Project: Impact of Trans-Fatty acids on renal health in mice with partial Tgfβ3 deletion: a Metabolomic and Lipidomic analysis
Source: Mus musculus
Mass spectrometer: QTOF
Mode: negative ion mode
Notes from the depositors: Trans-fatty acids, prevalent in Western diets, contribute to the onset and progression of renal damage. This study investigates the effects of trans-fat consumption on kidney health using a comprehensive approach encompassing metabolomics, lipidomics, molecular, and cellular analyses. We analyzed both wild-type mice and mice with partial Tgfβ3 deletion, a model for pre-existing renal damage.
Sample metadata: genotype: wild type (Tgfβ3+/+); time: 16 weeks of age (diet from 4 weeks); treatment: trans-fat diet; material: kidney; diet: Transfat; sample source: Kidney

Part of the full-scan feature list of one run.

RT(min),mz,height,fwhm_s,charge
24.86,137.873,1.2e3,66,-
24.87,440.885,1.3e3,267,-
24.87,144.921,9.8e2,21,-
24.89,188.946,2.5e3,105,-
24.89,351.905,1.1e3,28,-
24.91,118.980,2.5e3,745,-
24.91,219.951,1.7e3,56,-
24.91,900.948,1.3e3,359,-
24.91,258.981,1.2e3,31,-
24.91,474.192,9.7e2,8,-
24.92,874.942,1.0e3,35,-
24.92,201.894,9.8e2,28,-
24.94,295.987,1.2e3,11,-
24.94,340.984,1.0e3,59,-
24.94,974.934,1.0e3,12,-
24.94,337.869,9.9e2,4,-
24.94,151.893,9.9e2,18,-
24.96,188.940,2.3e3,8,-
24.96,181.926,1.0e3,43,-
24.96,219.869,9.7e2,4,-
24.97,128.932,1.1e3,89,-
24.99,254.935,1.8e3,39,-
24.99,148.940,1.2e3,12,-
24.99,610.807,1.1e3,32,-
24.99,447.974,1.0e3,17,-
25.01,102.975,3.1e3,28,-
25.01,219.966,1.8e3,29,-
25.01,355.028,1.2e3,16,-
25.01,323.900,9.8e2,12,-
25.02,828.094,1.1e3,53,-
25.02,457.786,1.0e3,28,-
25.02,295.990,1.0e3,12,-
25.04,337.205,1.1e3,200,-
25.04,293.877,1.1e3,104,-
25.04,262.911,9.7e2,22,-
25.06,367.901,1.2e3,54,-
25.06,201.893,1.1e3,61,-
25.06,374.955,1.1e3,11,-
25.06,470.838,1.0e3,50,-
25.12,372.899,1.2e3,45,-
25.12,174.997,9.9e2,13,-
25.14,250.981,1.3e3,13,-
25.14,489.827,1.3e3,102,-
25.14,217.952,1.3e3,161,-
25.14,390.875,1.2e3,40,-
25.14,762.955,1.1e3,158,-
25.16,365.889,1.1e3,30,-
25.17,295.986,1.0e3,9,-
25.17,576.973,1.0e3,15,-
25.19,738.950,1.3e3,367,-
25.19,124.933,1.1e3,75,-
25.21,512.974,1.3e3,225,-
25.21,560.977,1.0e3,23,-
25.22,290.985,1.3e3,254,-
25.22,236.930,1.3e3,8,-
25.22,233.940,1.2e3,7,-
25.22,184.921,1.1e3,98,-
25.22,297.827,1.1e3,91,-
25.22,806.969,1.0e3,48,-
25.24,97.946,1.4e3,8,-
25.24,439.816,1.1e3,39,-
25.26,276.898,1.3e3,39,-
25.27,99.946,2.9e3,728,-
25.27,676.966,1.2e3,177,-
25.29,579.807,1.0e3,20,-
25.29,165.041,1.0e3,13,-
25.29,181.992,9.8e2,9,-
25.31,326.876,1.0e3,22,-
25.34,188.946,2.2e3,15,-
25.36,233.946,1.3e3,10,-
25.36,337.868,1.1e3,28,-
25.37,56.944,1.3e3,83,-
25.37,236.926,1.2e3,40,-
25.37,295.990,1.1e3,15,-
25.39,296.990,1.4e3,63,-
25.39,148.944,1.3e3,12,-
25.39,510.981,1.1e3,46,-
25.39,260.863,1.0e3,9,-
25.41,144.921,1.2e3,16,-
25.41,225.914,1.1e3,11,-
25.44,276.893,1.3e3,7,-
25.44,355.028,1.1e3,9,-
25.44,89.918,1.1e3,31,-
25.44,221.025,9.9e2,13,-
25.46,129.867,3.4e3,482,-
25.46,188.939,2.2e3,12,-
25.46,408.844,1.0e3,25,-
25.46,478.824,9.9e2,94,-
25.46,97.946,9.8e2,8,-
25.47,303.882,1.3e3,160,-
25.47,666.062,1.0e3,15,-
25.49,116.986,1.3e3,43,-
25.49,247.935,1.1e3,76,-
25.49,239.946,9.9e2,34,-
25.51,233.940,1.3e3,16,-
25.52,88.934,1.5e3,223,-
25.52,824.944,1.4e3,585,-
25.52,489.826,1.1e3,38,-
25.52,157.931,1.1e3,22,-
25.54,276.896,1.2e3,5,-
25.54,365.889,1.1e3,40,-
25.54,262.910,1.1e3,34,-
25.54,404.977,1.0e3,16,-
25.54,72.938,9.8e2,25,-
25.57,670.778,1.2e3,156,-
25.57,545.969,1.1e3,7,-
25.59,473.283,1.1e3,69,-
25.59,956.963,1.1e3,274,-
25.59,174.997,1.0e3,18,-
25.59,354.856,1.0e3,6,-
25.59,269.131,1.0e3,13,-
25.59,340.203,9.8e2,21,-
25.61,304.983,1.3e3,190,-
25.61,392.887,1.3e3,14,-
25.61,974.933,1.0e3,41,-
25.62,236.926,1.3e3,16,-
25.62,305.913,1.2e3,88,-
25.62,674.956,1.1e3,84,-
25.64,622.771,1.1e3,113,-
25.64,318.891,1.1e3,38,-
25.66,219.871,1.2e3,46,-
25.67,800.955,1.4e3,567,-
25.67,166.866,1.1e3,83,-
25.69,321.892,1.5e3,55,-
25.69,205.984,1.2e3,92,-
25.69,232.892,1.0e3,83,-
25.69,539.897,1.0e3,22,-
25.71,404.851,1.6e3,151,-
25.71,74.954,1.2e3,35,-
25.71,319.890,1.2e3,197,-
25.71,341.109,1.1e3,106,-
25.72,233.945,1.3e3,13,-
25.72,96.939,1.2e3,126,-
25.72,602.793,1.1e3,225,-
25.72,295.988,1.0e3,9,-
25.76,235.999,2.3e3,765,-
25.76,291.884,1.2e3,91,-
25.76,89.918,1.2e3,16,-
25.76,556.814,1.0e3,56,-
25.76,144.921,1.0e3,8,-
25.76,533.020,1.0e3,14,-
25.76,97.946,9.9e2,10,-
25.77,328.956,1.4e3,15,-
25.77,180.859,1.0e3,54,-
25.79,254.934,1.7e3,16,-
25.79,530.866,1.1e3,12,-
25.79,355.029,1.0e3,9,-
25.79,234.912,1.0e3,23,-
25.82,373.954,3.2e3,16,1
25.82,262.910,1.1e3,16,-
25.84,128.932,1.5e3,127,-
25.84,61.989,1.0e3,23,-
25.86,608.805,1.3e3,419,-
25.86,392.882,1.0e3,20,-
25.87,236.947,1.2e3,71,-
25.87,352.925,9.9e2,92,-
25.91,129.975,9.7e2,51,-
25.92,191.001,1.2e3,255,-
25.94,164.837,1.3e3,208,-
25.94,203.890,1.3e3,31,-
25.94,121.029,1.2e3,40,-
25.94,194.951,1.1e3,148,-
25.96,375.843,3.2e3,722,-
25.96,150.962,1.8e3,556,-
25.96,995.938,1.8e3,671,-
25.96,148.946,1.1e3,21,-
25.96,812.951,1.0e3,22,-
25.96,560.978,1.0e3,45,-
25.99,178.950,1.2e3,23,-
25.99,626.969,1.2e3,112,-
25.99,390.875,1.1e3,111,-
25.99,624.796,1.1e3,16,-
25.99,462.978,1.0e3,83,-
26.01,378.980,1.0e3,57,-
26.01,806.965,9.8e2,7,-
26.02,266.151,1.1e3,66,-
26.02,536.812,9.8e2,18,-
26.04,188.933,2.6e3,42,-
26.04,188.946,2.1e3,42,-
26.04,123.005,1.1e3,27,-
26.04,144.921,1.0e3,11,-
26.04,269.131,1.0e3,27,-
26.06,426.969,1.9e3,290,-
26.06,160.976,1.7e3,9,-
26.06,236.926,1.5e3,27,-
26.06,424.983,1.1e3,8,-
26.06,439.888,9.9e2,12,-
26.06,72.938,9.8e2,6,-
26.07,473.284,1.2e3,16,-
26.07,393.172,1.0e3,91,-
26.12,234.911,1.0e3,20,-
26.14,524.848,1.3e3,352,-
26.14,243.889,1.0e3,9,-
26.16,170.988,1.2e3,197,-
26.16,754.739,1.0e3,57,3
26.16,444.006,9.7e2,11,-
26.19,688.760,1.2e3,296,-
26.19,236.950,1.0e3,6,-
26.21,162.933,1.5e3,358,-
26.21,276.897,1.5e3,58,-
